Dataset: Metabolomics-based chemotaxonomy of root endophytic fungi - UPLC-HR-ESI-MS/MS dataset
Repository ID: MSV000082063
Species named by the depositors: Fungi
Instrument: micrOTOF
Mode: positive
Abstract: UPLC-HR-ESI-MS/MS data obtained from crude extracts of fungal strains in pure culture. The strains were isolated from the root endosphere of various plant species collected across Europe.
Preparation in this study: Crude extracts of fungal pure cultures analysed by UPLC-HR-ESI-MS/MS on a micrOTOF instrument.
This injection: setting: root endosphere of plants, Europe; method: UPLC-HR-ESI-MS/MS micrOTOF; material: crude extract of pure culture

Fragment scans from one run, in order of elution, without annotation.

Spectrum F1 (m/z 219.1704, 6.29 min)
{"ms2": [[95.070,12],[95.076,12],[97.965,12],[105.066,24],[107.081,26],[117.062,14],[120.991,11],[121.026,31],[121.096,26],[126.937,11],[133.099,13],[135.063,17],[145.088,16],[149.015,100]]}

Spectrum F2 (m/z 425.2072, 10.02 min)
{"ms2": [[95.076,56],[95.082,62],[107.074,66],[121.103,89],[123.117,46],[133.092,54],[135.122,78],[147.076,42],[161.089,42],[161.113,45],[173.089,98],[187.106,100],[239.151,42],[267.161,48]]}

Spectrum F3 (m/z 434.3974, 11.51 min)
{"ms2": [[100.063,39],[100.069,91],[100.075,100],[100.082,50],[137.063,28],[143.083,33],[143.091,31],[147.114,33],[149.124,31],[149.132,36],[220.100,31],[251.172,42],[251.183,36],[251.193,30]]}
